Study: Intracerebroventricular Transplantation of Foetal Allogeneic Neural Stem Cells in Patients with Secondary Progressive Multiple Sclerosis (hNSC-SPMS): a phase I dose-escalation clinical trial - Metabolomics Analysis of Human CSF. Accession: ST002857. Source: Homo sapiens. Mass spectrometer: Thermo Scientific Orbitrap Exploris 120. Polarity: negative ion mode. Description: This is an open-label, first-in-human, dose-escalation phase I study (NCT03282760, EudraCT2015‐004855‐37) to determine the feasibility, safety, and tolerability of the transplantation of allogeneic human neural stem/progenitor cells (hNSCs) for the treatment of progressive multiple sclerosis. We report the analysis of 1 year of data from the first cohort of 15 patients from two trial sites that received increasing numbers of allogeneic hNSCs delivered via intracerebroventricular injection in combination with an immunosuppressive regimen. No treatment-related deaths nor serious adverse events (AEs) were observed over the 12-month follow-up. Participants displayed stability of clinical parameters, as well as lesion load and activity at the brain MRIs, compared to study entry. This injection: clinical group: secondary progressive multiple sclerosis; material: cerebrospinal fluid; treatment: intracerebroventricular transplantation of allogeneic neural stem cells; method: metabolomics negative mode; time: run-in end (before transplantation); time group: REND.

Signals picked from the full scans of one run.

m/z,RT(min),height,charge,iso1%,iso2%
464.0586,2.23,1.9e5,-,-,-
545.2639,2.23,1.7e5,-,-,-
343.2674,2.23,1.5e5,-,-,-
271.2278,2.23,1.4e5,-,-,-
611.4016,2.23,1.2e5,-,-,-
367.1677,2.23,1.1e5,-,-,-
311.2229,2.23,9.3e5,1,21,-
283.2643,2.23,8.4e5,-,-,-
669.1750,2.23,5.7e5,-,-,-
156.9123,2.23,2.0e5,-,-,-
149.0608,2.23,1.9e5,-,-,-
284.9745,2.23,1.9e5,-,-,-
372.2940,2.23,1.8e5,-,-,-
466.3104,2.23,1.2e5,-,-,-
149.9447,2.23,1.1e5,-,-,-
472.2574,2.23,1.1e5,-,-,-
363.1851,2.23,1.0e5,-,-,-
339.2359,2.23,9.1e4,-,-,-
314.0829,2.23,8.7e4,-,-,-
653.3578,2.23,8.0e4,-,-,-
225.0076,2.23,1.2e6,-,-,-
405.2857,2.23,8.4e5,1,21,-
240.0228,2.23,8.2e5,-,-,-
449.2944,2.23,4.9e5,-,-,-
269.2121,2.23,3.4e5,-,-,-
381.2410,2.23,2.4e5,-,-,-
226.0071,2.23,2.3e5,-,-,-
701.5941,2.23,2.3e5,-,-,-
201.9061,2.23,2.2e5,-,-,-
617.4820,2.23,1.8e5,-,-,-
275.0544,2.23,1.8e5,-,-,-
94.9251,2.23,1.7e5,-,-,-
344.1750,2.23,1.7e5,-,-,-
391.2705,2.23,1.7e5,-,-,-
121.0295,2.23,1.4e5,-,-,-
256.8464,2.23,9.4e4,-,-,-
817.1576,2.23,8.2e4,-,-,-
427.0501,2.24,1.3e6,-,-,-
563.3806,2.24,8.5e5,-,-,-
339.1788,2.24,7.0e5,-,-,-
306.1966,2.24,6.8e5,-,-,-
225.1496,2.24,6.7e5,-,-,-
435.0819,2.24,5.2e5,-,-,-
421.2807,2.24,5.1e5,-,-,-
895.1547,2.24,4.2e5,-,-,-
449.0979,2.24,3.9e5,-,-,-
127.0401,2.24,3.3e5,-,-,-
342.1780,2.24,2.3e5,-,-,-
216.8537,2.24,1.7e5,-,-,-
227.0045,2.24,1.4e5,-,-,-
121.9440,2.24,1.3e5,-,-,-
153.8686,2.24,1.1e5,-,-,-
226.9868,2.24,1.1e6,-,-,-
389.0767,2.24,8.3e5,-,-,-
183.1391,2.24,8.3e5,-,-,-
536.3808,2.24,2.8e5,-,-,-
160.9355,2.24,2.1e5,-,-,-
645.1298,2.24,1.8e5,-,-,-
503.1627,2.24,1.3e5,-,-,-
594.3756,2.24,1.1e5,-,-,-
444.2456,2.25,7.9e5,-,-,-
243.1966,2.25,7.6e5,-,-,-
449.0608,2.25,5.0e5,-,-,-
451.0226,2.25,3.4e5,-,-,-
593.1222,2.25,2.0e5,-,-,-
87.0087,2.25,1.7e5,-,-,-
138.8601,2.25,1.2e5,-,-,-
377.0215,2.25,5.2e5,-,-,-
169.8337,2.25,3.7e5,-,-,-
317.0552,2.26,1.1e6,-,-,-
225.0619,2.26,1.1e6,-,-,-
379.2160,2.26,8.7e5,-,-,-
119.9470,2.26,5.5e5,-,-,-
125.9003,2.26,3.9e5,-,-,-
403.2703,2.26,2.8e5,-,-,-
944.1856,2.26,2.8e5,-,-,-
575.0700,2.26,2.5e5,-,-,-
241.2173,2.26,1.9e5,-,-,-
375.0422,2.26,1.4e6,-,-,-
433.0663,2.26,1.3e6,-,-,-
343.1707,2.26,1.1e6,-,-,-
487.0170,2.26,1.1e6,-,-,-
512.0389,2.26,1.0e6,-,-,-
528.0703,2.26,8.2e5,-,-,-
433.0296,2.26,5.1e5,-,-,-
525.2013,2.26,5.1e5,-,-,-
146.9660,2.26,4.8e5,-,-,-
929.1314,2.26,3.7e5,-,-,-
161.9136,2.26,3.1e5,-,-,-
134.8661,2.27,9.4e5,-,-,-
136.8632,2.27,5.4e5,-,-,-
302.9850,2.27,4.7e5,-,-,-
804.1061,2.27,3.9e5,-,-,-
326.1876,2.27,2.8e5,-,-,-
157.1234,2.27,2.6e5,-,-,-
417.3221,2.28,3.0e5,-,-,-
426.1873,2.28,2.6e5,-,-,-
201.9061,2.28,1.9e5,-,-,-
471.0795,2.28,1.3e6,-,-,-
453.0910,2.28,1.1e6,-,-,-
507.0122,2.28,6.8e5,-,-,-
509.0099,2.28,6.4e5,-,-,-
745.1376,2.28,5.4e5,-,-,-
531.1006,2.28,5.0e5,-,-,-
503.0683,2.28,4.1e5,-,-,-
462.1160,2.28,2.1e5,-,-,-
101.0244,2.28,1.6e5,-,-,-
256.8463,2.28,1.0e5,-,-,-
743.1391,2.28,1.1e6,-,-,-
581.1040,2.28,7.0e5,1,39,-
539.0922,2.28,5.2e5,1,56,-
581.0499,2.28,1.7e5,-,-,-
685.1150,2.28,1.7e5,-,-,-
805.1051,2.28,1.6e5,-,-,-
94.9808,2.29,2.0e5,-,-,-
301.0778,2.29,1.9e5,-,-,-
465.0555,2.29,1.9e5,-,-,-
391.0195,2.29,1.9e5,-,-,-
611.3291,2.29,1.7e5,-,-,-
463.0590,2.29,7.4e5,-,-,-
271.2278,2.29,7.3e5,-,-,-
595.1022,2.29,6.8e5,1,36,-
595.1196,2.29,6.1e5,1,53,39
523.0622,2.29,5.9e5,1,38,-
282.9952,2.29,4.8e5,-,-,-
242.0384,2.29,3.9e5,-,-,-
311.0628,2.29,3.0e5,-,-,-
614.3584,2.29,2.1e5,-,-,-
535.4031,2.29,1.5e5,-,-,-
715.1253,2.29,1.4e5,-,-,-
353.0490,2.30,1.4e6,-,-,-
445.0847,2.30,1.3e6,1,25,19
463.0953,2.30,8.8e5,1,27,-
357.0138,2.30,8.3e5,-,-,-
317.0723,2.30,8.1e5,-,-,-
301.0058,2.30,7.6e5,-,-,-
376.0742,2.30,4.3e5,-,-,-
619.2828,2.30,4.1e5,1,47,-
167.0201,2.30,3.4e5,-,-,-
945.1829,2.30,3.0e5,1,72,-
931.1301,2.30,3.0e5,-,-,-
227.0219,2.30,2.9e5,-,-,-
283.0495,2.30,2.3e5,-,-,-
302.0055,2.30,1.7e5,-,-,-
114.9341,2.30,1.2e6,-,-,-
387.0972,2.30,1.2e6,-,-,-
729.1416,2.30,8.8e5,1,61,47
519.1037,2.30,7.1e5,-,-,-
356.0843,2.30,6.1e5,-,-,-
943.1845,2.30,3.2e5,-,-,-
82.9541,2.30,3.0e5,-,-,-
216.8538,2.30,2.6e5,-,-,-
125.8991,2.30,2.5e5,-,-,-
89.0421,2.30,2.5e5,-,-,-
594.1228,2.30,2.4e5,-,-,-
342.1729,2.30,1.9e5,-,-,-
411.1697,2.30,1.8e5,-,-,-
88.0040,2.30,1.4e5,-,-,-
379.2158,2.30,1.3e5,-,-,-
579.0701,2.30,1.2e5,-,-,-
157.0870,2.30,9.8e4,-,-,-
71.0139,2.30,8.6e4,-,-,-
367.2128,2.31,1.4e6,1,21,-
65.0145,2.31,6.1e5,-,-,-
893.1558,2.31,5.1e5,-,-,-
512.0389,2.31,3.9e5,-,-,-
593.1225,2.31,3.7e5,-,-,-
486.0198,2.31,3.6e5,-,-,-
166.9937,2.31,3.1e5,-,-,-
471.2642,2.31,2.4e5,-,-,-
87.0088,2.31,2.0e5,-,-,-
180.0336,2.31,1.9e5,-,-,-
160.0378,2.31,1.4e5,-,-,-
94.9251,2.31,1.2e5,-,-,-
237.1496,2.31,1.1e5,-,-,-
545.2640,2.31,1.1e5,-,-,-
372.2941,2.31,8.9e4,-,-,-
662.0557,2.31,6.8e5,1,55,-
377.2903,2.31,2.6e5,-,-,-
418.3441,2.31,1.9e5,-,-,-
732.1392,2.31,1.8e5,-,-,-
732.1162,2.31,1.7e5,1,57,-
659.0269,2.31,1.7e5,-,-,-
493.0333,2.31,1.7e5,-,-,-
930.1333,2.31,1.7e5,-,-,-
932.1301,2.31,1.3e5,-,-,-
443.1958,2.31,1.2e5,-,-,-
419.0507,2.32,1.2e6,-,-,-
114.9342,2.32,1.2e6,-,-,-
446.2424,2.32,2.6e5,-,-,-
434.0119,2.32,1.0e5,-,-,-
655.0685,2.32,9.8e4,-,-,-
300.0846,2.32,9.3e4,-,-,-
366.2222,2.32,1.1e6,1,12,-
269.2122,2.32,6.3e5,-,-,-
669.1206,2.32,5.9e5,1,44,45
705.0971,2.32,4.6e5,1,50,69
436.0411,2.32,4.0e5,-,-,-
413.0153,2.32,3.3e5,-,-,-
377.0391,2.32,2.8e5,-,-,-
